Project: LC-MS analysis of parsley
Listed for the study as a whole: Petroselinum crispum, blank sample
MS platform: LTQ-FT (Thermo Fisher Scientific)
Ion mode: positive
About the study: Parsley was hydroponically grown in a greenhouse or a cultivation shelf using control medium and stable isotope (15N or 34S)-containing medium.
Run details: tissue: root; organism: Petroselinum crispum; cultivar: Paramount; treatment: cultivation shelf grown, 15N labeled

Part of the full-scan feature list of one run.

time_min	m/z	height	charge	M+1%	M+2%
91.58	607.4267	2.4e4	-	-	-
91.66	763.4294	6.8e4	1	50	21
91.75	637.4381	5.5e4	1	38	-
91.75	959.6742	1.7e4	-	-	-
91.75	687.4875	1.6e4	-	-	-
91.75	481.1338	1.4e4	-	-	-
91.75	675.7518	1.3e4	-	-	-
91.83	282.2790	7.7e4	1	19	-
91.83	503.3553	3.5e4	-	-	-
91.83	300.2896	1.7e4	-	-	-
91.89	385.2003	1.5e4	-	-	-
91.89	243.1742	1.3e4	-	-	-
91.95	343.2656	1.7e4	-	-	-
91.95	747.0826	1.6e4	-	-	-
92.03	771.4074	2.1e4	1	44	-
92.03	441.2642	1.7e4	-	-	-
92.03	563.8374	1.4e4	-	-	-
92.03	519.5865	1.1e4	-	-	-
92.07	536.3791	5.1e4	-	-	-
92.07	541.3348	2.8e4	-	-	-
92.07	557.3084	2.4e4	-	-	-
92.07	357.2994	2.1e4	-	-	-
92.07	687.4962	1.8e4	-	-	-
92.07	519.3544	1.6e4	-	-	-
92.07	1127.6334	1.5e4	-	-	-
92.12	501.3417	2.6e4	-	-	-
92.12	1122.3611	1.3e4	-	-	-
92.12	518.4630	1.3e4	-	-	-
92.12	271.0605	1.1e4	-	-	-
92.19	704.5218	1.5e4	-	-	-
92.32	505.2218	5.0e4	-	-	-
92.32	522.2502	3.4e4	-	-	-
92.32	605.4085	3.0e4	-	-	-
92.32	504.3215	1.2e4	-	-	-
92.39	333.2185	2.9e4	-	-	-
92.39	550.2824	2.8e4	-	-	-
92.39	532.3519	2.2e4	-	-	-
92.39	543.1771	2.0e4	-	-	-
92.47	337.2732	2.5e4	-	-	-
92.47	666.6006	2.1e4	-	-	-
